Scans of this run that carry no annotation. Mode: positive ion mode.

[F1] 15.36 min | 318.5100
# mz,int
306.028,3
302.232,3
301.214,100
300.165,15
283.146,13
278.050,3
274.195,8
263.058,8
261.026,4
260.037,5
259.073,10
258.085,2
255.235,9
243.034,4
213.122,3
203.128,5
191.037,9
187.162,3
183.213,3
172.802,3
171.108,2
169.147,13
167.185,2
165.131,4
157.074,40
141.112,5
137.182,6
127.024,14
119.125,2
115.047,5
113.025,3
111.109,13
108.993,9
99.020,17
97.005,13
95.118,16

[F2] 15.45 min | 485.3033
# mz,int
425.182,61
399.869,34
382.840,38
379.228,34
373.198,37
359.082,33
353.195,77
344.188,75
330.181,50
329.170,78
325.161,47
295.150,46
267.118,43
256.263,72
239.123,56
238.129,31
228.233,47
223.094,46
209.080,45
201.123,38
195.100,64
181.083,63
164.921,100
123.042,51

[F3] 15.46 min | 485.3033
# mz,int
476.747,21
468.408,28
467.160,100
455.326,8
450.141,10
449.240,18
446.081,8
443.279,10
441.281,10
439.373,6
427.205,17
426.163,13
425.144,46
424.477,19
411.154,18
403.113,9
400.974,12
397.205,27
381.074,7
371.169,8
367.129,9
359.194,17
355.172,16
353.197,24
343.123,6
325.143,7
313.208,7
297.179,10
294.969,8
253.029,8
239.110,10
195.168,8
181.139,6
179.085,6
165.138,7
137.021,7

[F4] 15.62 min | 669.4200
# mz,int
612.378,15
611.369,45
560.432,10
556.307,22
555.394,11
555.302,100
517.480,10
499.240,79
283.263,14
262.287,8
247.215,10
241.046,7
163.141,7

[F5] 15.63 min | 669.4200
# mz,int
669.423,100
661.207,2
660.320,4
652.685,5
652.009,2
651.220,14
633.920,2
633.171,2
625.476,2
624.789,5
613.250,5
611.273,49
609.208,11
598.166,2
597.242,2
595.336,2
593.193,3
583.987,7
581.405,4
567.336,2
539.196,6
537.327,2
523.072,2
508.916,2
497.172,3
469.264,3
467.296,2
465.340,2
437.275,2
399.161,2
386.740,2
369.405,2
365.318,3
353.195,2
312.332,4
311.319,4

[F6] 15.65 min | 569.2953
# mz,int
513.233,15
457.171,100
401.108,19
345.045,1

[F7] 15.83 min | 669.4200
# mz,int
658.340,80
579.596,88
576.663,75
555.299,100
518.225,67
388.109,72
371.176,72
318.380,71
220.224,75
206.174,67
189.051,67
111.134,60
97.998,69

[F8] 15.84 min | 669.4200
# mz,int
660.506,45
652.415,32
651.475,95
650.702,37
637.551,19
633.301,44
627.044,21
625.142,32
613.318,40
611.536,100
610.674,59
609.448,75
608.650,40
606.510,19
593.237,24
585.029,18
584.023,27
582.625,22
581.395,50
571.488,60
568.958,16
555.189,22
549.396,21
548.475,27
539.275,28
497.331,25
483.422,23
481.281,29
477.475,18
469.282,19
439.158,27
423.244,16
411.195,16
407.330,25
380.287,16
311.243,19

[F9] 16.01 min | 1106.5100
# mz,int
1089.357,36
1087.865,1
1045.489,13
1034.024,1
1033.328,58
1032.070,2
989.521,2
977.249,27
939.462,8
895.394,5
883.300,2
839.385,2
819.312,100
779.246,8
763.236,49
723.249,5
685.257,1
565.220,4
549.252,4
509.157,2
311.121,12
267.119,2
255.071,2

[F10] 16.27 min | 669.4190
# mz,int
660.810,2
652.500,5
651.347,7
641.411,2
626.031,3
625.371,2
623.693,3
616.478,2
613.330,4
611.916,2
611.283,100
609.297,2
606.368,5
587.362,6
584.197,2
581.449,1
571.588,3
553.793,2
549.354,3
539.228,5
537.339,2
523.305,2
521.132,2
520.437,2
481.417,2
477.282,3
463.372,1
450.196,2
407.297,3
395.292,2
383.131,2
381.157,2
350.033,2
277.093,1
255.062,2
253.163,3

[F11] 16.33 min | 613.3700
# mz,int
613.374,2
557.310,25
556.309,6
501.248,100
500.244,47
499.241,5
445.184,9
444.182,7
443.178,1

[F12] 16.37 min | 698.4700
# mz,int
690.280,2
686.911,2
682.246,1
681.438,14
680.151,5
677.606,1
668.473,1
662.947,2
661.992,2
655.430,2
654.247,1
652.630,1
640.659,2
639.540,2
638.403,2
636.627,2
622.399,2
616.222,2
613.954,1
613.020,3
611.987,4
611.336,100
583.244,2
582.393,2
580.119,1
560.284,1
556.225,1
555.228,2
553.383,2
509.392,3
481.385,2
470.292,1
415.291,1
367.220,1
341.243,1
311.271,5

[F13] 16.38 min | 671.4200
# mz,int
654.496,15
653.449,19
641.486,5
639.511,3
635.293,4
628.394,2
627.178,4
615.324,4
613.420,34
612.322,100
611.222,32
608.172,3
586.307,2
585.409,4
583.256,3
571.208,3
559.385,11
553.480,12
551.577,3
542.323,2
541.441,3
540.818,4
539.464,3
487.343,6
485.537,2
483.312,3
481.154,3
441.245,2
431.289,2
425.217,3
411.352,3
341.256,4
326.289,2
299.115,3
287.198,3
253.183,3

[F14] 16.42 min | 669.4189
# mz,int
659.115,5
651.390,2
627.472,5
623.580,7
613.597,13
612.210,6
611.530,100
610.793,3
609.471,4
601.724,4
597.272,8
595.394,6
581.535,3
579.277,3
537.558,4
521.205,6
513.148,3
467.902,3
451.267,2
447.257,6
440.354,4
439.448,6
429.278,9
428.207,3
391.409,1
367.344,2
335.309,2
328.731,5
311.320,3
295.990,2
283.315,4
268.253,3
242.999,6
223.267,3

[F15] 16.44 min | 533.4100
# mz,int
515.312,89
513.664,3
365.327,2
364.289,1
347.223,100
346.237,40
345.225,18
293.176,27
292.182,13
291.215,8
275.142,36
274.168,15
273.162,15
185.144,5
169.214,2
168.214,2
167.154,4
125.085,4
122.971,1
112.049,3
111.098,12
97.072,3

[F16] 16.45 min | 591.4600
# mz,int
574.430,49
573.433,49
572.794,3
556.124,14
547.338,9
546.541,3
541.359,3
533.462,100
532.541,34
531.310,21
519.280,5
515.377,3
513.730,7
502.476,3
495.484,3
494.349,7
491.317,6
490.240,4
469.572,3
463.126,3
431.212,3
423.071,9
401.186,4
397.353,4
387.208,3
386.205,3
385.409,6
359.158,3
351.255,7
325.169,8
313.375,3
312.253,4
309.262,6
305.223,6
285.183,4
247.184,6

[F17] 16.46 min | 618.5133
# mz,int
610.020,2
607.371,1
601.524,5
600.528,8
588.694,2
587.662,1
575.460,1
572.470,1
559.485,2
558.379,2
555.237,1
545.317,1
543.422,1
541.566,1
540.497,1
533.975,2
532.983,4
532.071,1
531.405,100
529.963,3
516.293,1
498.556,3
486.446,3
484.552,1
450.279,1
401.171,1
346.032,1
336.275,1
304.199,1

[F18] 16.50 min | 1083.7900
# mz,int
1065.902,95
1051.629,38
1047.752,70
1037.960,31
1036.168,35
1014.107,20
1001.105,28
999.044,69
981.682,23
967.334,43
955.613,52
929.501,25
879.585,19
877.593,48
857.772,51
831.843,26
827.309,100
785.799,32
779.701,29
777.566,57
775.565,39
771.318,36
749.740,21
687.399,25
669.495,19
651.582,32
607.456,18
587.385,65
553.293,32
549.563,23
545.233,46
541.408,19
429.168,27
409.310,27
407.186,32
355.268,48

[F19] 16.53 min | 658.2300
# mz,int
313.097,4
312.100,2
311.099,5
239.077,41
238.081,30
237.080,100
165.057,1
163.061,6

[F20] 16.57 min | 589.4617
# mz,int
572.362,2
571.523,15
570.827,5
557.167,2
532.080,3
531.374,100
530.260,3
529.017,3
505.133,3
477.420,1
475.496,2
471.208,1
469.343,1
459.390,2
456.354,2
453.414,4
445.974,2
433.185,1
421.276,1
385.219,4
373.151,2
349.239,1
347.180,2
341.217,2
269.029,1
255.254,1
133.026,1

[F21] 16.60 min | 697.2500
# mz,int
680.566,40
679.880,25
679.196,100
669.214,11
667.783,11
662.088,11
661.163,23
653.429,18
640.311,10
639.334,42
638.354,36
637.256,46
623.540,14
621.307,17
615.045,17
613.197,17
612.347,21
609.331,14
599.646,19
598.620,21
595.369,11
579.314,19
564.555,10
553.406,12
547.326,10
546.031,10
539.092,15
534.925,9
411.167,12
401.190,15
377.290,12
374.299,9
371.299,24
321.146,10
309.196,38
283.099,11

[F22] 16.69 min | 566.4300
# mz,int
559.674,4
522.555,3
520.197,3
503.871,3
493.038,3
334.775,3
317.897,3
261.035,3
223.923,3
195.012,20
194.021,7
193.017,16
163.981,3
122.992,100
121.999,14
120.996,99
111.117,5
104.980,13
102.985,18
97.101,4

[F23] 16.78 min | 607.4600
# mz,int
607.462,97
590.497,14
589.410,50
577.265,7
571.423,23
564.378,8
556.311,12
552.189,10
551.386,100
549.238,13
548.362,21
547.364,41
545.667,7
544.939,9
526.379,8
525.186,10
523.084,15
522.330,9
521.337,11
520.036,10
519.336,10
517.357,7
507.125,11
490.155,12
403.177,7
385.211,7
361.281,7
355.698,14
334.100,8
328.984,7
309.270,10
239.262,7
238.150,9
237.077,7
207.200,10
149.142,7

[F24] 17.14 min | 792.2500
# mz,int
784.093,6
783.356,6
776.006,4
774.462,7
772.371,3
771.375,5
760.552,6
757.109,43
743.023,100
741.461,8
733.732,3
732.701,2
732.017,5
707.185,5
612.633,3
521.126,6
519.095,4
514.261,2
505.153,36
504.132,13
503.053,18
447.110,5
446.108,8
431.164,12
430.078,6
429.114,10
373.134,6
372.091,4
371.106,6
357.133,3
356.141,5
355.162,8
283.170,4
282.349,3
281.109,4
184.238,3

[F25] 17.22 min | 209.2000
# mz,int
191.075,100
190.176,8
182.176,55
181.128,7
177.147,1
173.158,3
167.072,52
165.133,1
163.179,10
153.201,9
152.126,18
151.163,10
149.022,72
139.112,37
135.100,3
133.151,2
125.107,2
124.122,5
123.137,3
113.129,3
111.088,2
97.063,2

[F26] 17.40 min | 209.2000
# mz,int
192.140,12
191.061,100
189.844,2
182.191,48
177.129,7
173.197,4
169.094,2
167.031,58
165.024,2
163.134,8
153.114,21
152.187,17
151.162,10
148.991,82
139.080,43
137.095,4
135.121,6
133.140,3
127.158,2
125.095,2
124.093,5
123.108,6
99.097,4
86.108,2
69.091,2

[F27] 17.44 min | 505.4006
# mz,int
499.878,3
499.166,3
496.940,100
488.379,34
487.418,49
475.886,4
470.485,5
469.547,3
468.897,5
461.086,3
459.334,3
449.236,7
447.202,21
445.374,18
444.178,4
435.417,4
428.741,4
427.110,3
422.274,2
421.282,4
420.035,5
418.795,5
417.202,4
411.338,3
407.095,3
387.296,3
384.822,4
349.022,5
347.213,4
320.085,3
283.043,5
253.129,3
221.212,3
207.251,2
204.999,5
183.142,5

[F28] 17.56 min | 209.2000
# mz,int
209.201,36
206.226,1
192.213,12
191.067,100
181.156,9
179.158,1
177.212,5
173.149,4
168.117,3
167.048,50
166.145,4
165.012,3
163.138,10
153.170,11
152.074,18
151.163,8
149.002,71
140.124,2
139.080,31
135.154,4
133.146,2
125.143,1
124.115,6
121.131,7
113.076,2
111.127,1
100.117,15
99.001,2

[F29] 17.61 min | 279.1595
# mz,int
279.157,5
149.024,100

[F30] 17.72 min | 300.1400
# mz,int
283.189,100
282.168,55
265.225,10
264.083,6
254.227,5
243.133,4
242.133,5
241.137,14
240.135,9
239.294,4
226.800,3
212.204,3
200.109,3
183.151,4
152.072,4

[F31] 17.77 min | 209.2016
# mz,int
206.080,1
192.207,9
191.042,100
182.885,2
182.205,39
181.150,4
177.185,2
173.128,3
168.094,2
167.048,51
163.194,8
153.147,10
152.170,18
151.070,6
149.050,49
139.157,27
133.113,1
123.147,3
121.131,2
113.102,3
108.979,1
100.129,10

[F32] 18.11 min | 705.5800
# mz,int
186.078,11
185.077,26
184.074,100
125.000,2

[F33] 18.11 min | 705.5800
# mz,int
687.605,12
686.553,5
186.014,9
185.039,27
184.058,100

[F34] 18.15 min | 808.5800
# mz,int
808.585,13
790.756,5
790.076,1
749.813,3
726.544,26
725.647,4
719.589,1
552.300,1
185.996,10
185.000,25
184.000,100

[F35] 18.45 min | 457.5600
# mz,int
440.298,3
439.268,5
399.206,3
397.216,2
369.350,1
327.237,1
325.255,1
303.324,1
137.050,1
123.061,2
122.091,2
120.979,100

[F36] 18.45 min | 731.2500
# mz,int
238.081,7
237.080,19
185.077,14
184.074,100
125.000,3

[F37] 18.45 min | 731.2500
# mz,int
713.721,1
712.661,6
682.238,100
681.303,30
311.125,2
238.061,4
237.090,10
185.063,6
184.089,41

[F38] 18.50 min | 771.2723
# mz,int
756.476,1
754.345,2
753.501,2
752.521,1
715.319,1
713.304,2
712.436,52
711.451,100
685.691,1
673.573,1
646.539,1
641.399,1
628.721,1
608.641,2
590.677,3
589.647,1
587.450,3
184.086,5

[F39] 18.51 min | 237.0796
# mz,int
219.898,5
219.139,100
218.254,6
209.203,6
208.234,1
205.030,2
201.020,3
195.176,6
193.156,7
191.220,7
181.143,2
179.167,25
178.051,2
177.071,18
173.091,2
172.165,2
170.073,1
165.142,3
163.122,5
159.062,4
153.046,1
149.192,4
140.982,2
138.098,5
137.111,6
135.181,2
123.167,7
105.113,10
104.026,55
97.012,2
93.110,1

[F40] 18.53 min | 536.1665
# mz,int
503.108,3
415.038,48
399.006,1
359.030,9
355.071,3
344.978,14
341.019,15
326.967,13
299.063,57
297.084,1
281.052,100
239.096,3
225.044,3
223.064,9
221.085,14
207.033,1
167.056,4
149.045,43
147.066,15

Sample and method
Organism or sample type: Homo sapiens
MS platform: LTQ Velos ETD
Sample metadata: material: cerebrospinal fluid; clinical group: reference population, no known metabolic disease; method: LC-MS/MS lipidomics, positive mode
Study: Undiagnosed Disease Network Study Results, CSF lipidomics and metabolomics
